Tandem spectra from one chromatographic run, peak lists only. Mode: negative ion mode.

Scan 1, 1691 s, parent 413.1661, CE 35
<mz>280.989 367.204</mz>
<ab>2 100</ab>

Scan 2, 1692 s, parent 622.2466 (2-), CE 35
<mz>353.202 518.889 525.519 532.286 535.609 541.222 544.429 555.007 567.825 574.766 580.494 588.377 589.267 591.294 592.183 596.472 600.119 605.460 613.477 635.498 807.278 936.272</mz>
<ab>2 2 8 4 4 11 3 2 2 2 15 4 15 3 7 45 6 100 3 2 4 2</ab>

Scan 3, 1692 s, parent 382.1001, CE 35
<mz>114.972 133.983 134.942 162.074 202.060 205.987 207.190 232.138 233.119 250.036 251.107 266.139 267.276 279.016 307.036 311.238 337.221 341.302 344.923 347.062 364.162 365.174</mz>
<ab>7 13 2 2 12 100 44 2 3 25 21 23 5 1 3 1 4 2 4 6 2 7</ab>

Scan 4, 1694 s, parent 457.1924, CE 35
<mz>411.200 439.198</mz>
<ab>100 1</ab>

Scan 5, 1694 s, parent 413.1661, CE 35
<mz>367.198 369.278 394.903</mz>
<ab>100 2 1</ab>

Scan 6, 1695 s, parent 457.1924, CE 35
<mz>295.919 328.111 352.030 368.157 369.446 411.266 412.197 413.842 422.235 439.909 440.837</mz>
<ab>2 2 2 1 2 100 90 3 1 3 3</ab>

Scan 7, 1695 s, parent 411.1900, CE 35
<mz>124.958 127.003 143.058 144.938 147.066 161.021 163.054 190.808 201.170 205.260 213.103 248.938 265.232 267.127 343.028 349.164 352.291 365.376 366.077 368.183 369.190 393.195</mz>
<ab>3 2 3 9 3 7 23 7 6 7 4 4 100 4 4 3 7 8 8 7 3 13</ab>

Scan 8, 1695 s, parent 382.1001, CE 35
<mz>115.020 115.924 134.001 135.042 187.949 193.105 202.149 206.055 207.146 250.123 251.153 266.202 267.093 290.985 309.243 337.204 339.150 341.326 345.090 347.114 364.192 365.208</mz>
<ab>3 3 20 9 4 2 5 100 60 33 20 19 12 2 4 6 3 3 6 9 10 10</ab>

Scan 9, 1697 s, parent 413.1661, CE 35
<mz>329.177 367.157</mz>
<ab>1 100</ab>

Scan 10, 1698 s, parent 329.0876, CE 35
<mz>123.055 151.947 166.969 283.117</mz>
<ab>2 3 100 2</ab>

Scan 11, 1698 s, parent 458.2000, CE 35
<mz>199.958 245.818 261.135 324.047 328.216 367.955 390.073 408.267 411.228 412.318 414.297 431.234 438.953 440.002 440.882</mz>
<ab>2 1 1 3 5 2 1 1 97 100 5 1 1 2 2</ab>

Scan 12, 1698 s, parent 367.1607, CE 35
<mz>141.955 142.936 160.913 167.063 186.109 220.993 248.802 262.982 306.273 321.236 323.078 329.128 331.119 348.992</mz>
<ab>2 1 11 5 7 100 1 1 1 4 2 13 10 8</ab>

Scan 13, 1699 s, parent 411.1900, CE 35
<mz>125.066 138.899 144.977 161.049 163.080 198.952 205.107 211.776 249.123 265.118 266.955 305.365 306.800 311.214 315.229 319.147 365.026 365.943 367.062 374.992 391.075 393.035</mz>
<ab>5 4 7 11 23 6 13 3 3 100 8 7 18 8 12 9 21 6 13 10 5 10</ab>

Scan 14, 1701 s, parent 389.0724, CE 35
<mz>129.018 147.075 148.094 166.874 172.892 191.007 192.053 209.168 210.262 274.198 294.215 294.979 301.932 328.405 344.055 344.766 346.408 354.897 371.259 372.187 375.093 381.385</mz>
<ab>8 10 5 4 4 100 47 12 3 3 3 3 2 3 2 1 4 6 5 38 2 2</ab>

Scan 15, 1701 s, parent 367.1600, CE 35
<mz>159.022 161.012 167.010 185.980 221.020 301.066 321.000 329.175 331.309 348.978</mz>
<ab>2 9 6 5 100 1 5 6 11 3</ab>

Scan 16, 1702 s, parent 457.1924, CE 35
<mz>163.205 200.015 252.998 295.143 320.343 322.144 323.904 325.177 360.438 362.280 367.985 370.258 382.669 396.363 411.248 412.230 421.141 422.113 424.272 438.691 439.914 441.050</mz>
<ab>1 2 1 1 1 1 2 1 1 5 3 2 2 1 79 100 1 2 3 3 6 2</ab>

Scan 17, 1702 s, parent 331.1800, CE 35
<mz>116.151 144.178 157.918 166.952 167.948 169.046 184.197 186.178 202.072 203.062 207.083 209.000 235.018 269.247 284.980 287.295 310.865</mz>
<ab>1 1 4 8 3 6 3 4 100 11 3 4 6 2 3 62 1</ab>

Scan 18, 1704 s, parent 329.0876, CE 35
<mz>108.129 152.026 167.061 209.048 283.244 285.155 311.039</mz>
<ab>1 2 100 1 2 2 1</ab>

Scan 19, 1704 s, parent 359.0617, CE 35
<mz>110.971 147.033 147.926 167.083 167.802 172.939 173.970 191.035 192.020 209.101 236.006 262.121 288.188 309.884 314.237 315.275 324.065 335.267 337.090 341.164 342.175 345.221</mz>
<ab>2 12 3 2 2 10 7 100 66 4 3 2 3 3 2 4 4 1 2 44 41 2</ab>

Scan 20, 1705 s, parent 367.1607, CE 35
<mz>152.128 160.983 162.873 167.088 186.145 204.145 221.021 247.169 254.763 276.957 279.189 307.141 323.231 329.196 331.295 337.281 349.335</mz>
<ab>1 13 1 11 1 1 100 1 1 2 2 1 2 16 10 1 3</ab>

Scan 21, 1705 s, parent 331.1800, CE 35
<mz>112.906 126.967 128.968 141.143 158.202 158.810 166.954 168.102 169.078 202.087 203.135 207.071 209.078 219.108 220.989 235.068 244.794 269.184 285.154 287.299 311.022 313.057</mz>
<ab>1 1 1 2 11 1 7 3 11 100 26 2 2 4 2 5 4 1 6 49 2 13</ab>

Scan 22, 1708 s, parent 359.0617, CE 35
<mz>110.905 129.027 146.948 167.067 173.029 191.010 209.069 312.960 315.229 341.064</mz>
<ab>1 4 9 2 9 100 8 5 2 44</ab>

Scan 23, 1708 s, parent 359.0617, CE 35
<mz>128.995 147.022 148.107 162.908 167.842 173.056 173.900 180.015 190.979 191.987 209.098 210.018 243.028 245.863 314.074 322.063 324.136 325.404 339.922 341.158 342.168 345.260</mz>
<ab>7 7 4 2 3 8 3 8 100 67 12 2 5 2 6 4 2 2 3 29 43 3</ab>

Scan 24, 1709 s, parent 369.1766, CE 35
<mz>236.847 268.971 323.255 351.011</mz>
<ab>1 1 100 6</ab>

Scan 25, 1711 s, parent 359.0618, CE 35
<mz>127.925 128.987 146.932 172.923 191.028 209.019 313.030 341.042</mz>
<ab>1 6 10 6 100 2 7 39</ab>

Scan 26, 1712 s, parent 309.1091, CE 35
<mz>127.923 162.082 167.061 180.066 246.879 263.302 264.761 266.099 270.898 273.193 291.115</mz>
<ab>100 1 3 4 1 2 2 2 2 2 79</ab>

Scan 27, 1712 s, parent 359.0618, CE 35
<mz>128.042 128.942 131.920 147.004 167.002 172.835 180.081 191.072 192.021 209.088 267.066 299.327 301.152 314.099 316.134 319.055 324.177 326.009 327.010 327.845 332.999 341.888</mz>
<ab>4 2 2 14 2 7 22 100 62 7 4 5 2 10 3 2 3 5 6 2 3 47</ab>

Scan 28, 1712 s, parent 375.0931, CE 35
<mz>156.141 246.219 247.057 259.043 269.122 279.137 282.844 312.706 329.182 329.950 331.011 331.795 338.945 343.028 356.355 357.131</mz>
<ab>3 2 2 2 2 4 2 9 100 6 38 1 9 2 4 7</ab>

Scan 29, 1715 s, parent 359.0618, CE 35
<mz>111.078 128.169 128.957 147.014 172.993 191.032 209.006 313.173 315.202 341.024</mz>
<ab>1 2 5 7 6 100 4 6 3 37</ab>

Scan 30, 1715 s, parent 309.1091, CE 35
<mz>127.929 166.998 180.050 263.046 264.983 291.185</mz>
<ab>100 1 3 4 3 95</ab>

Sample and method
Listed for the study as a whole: food metagenome, blank sample
MS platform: LTQ-FT (Thermo Fisher Scientific)
This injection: food: Tofu; organism: food metagenome
Data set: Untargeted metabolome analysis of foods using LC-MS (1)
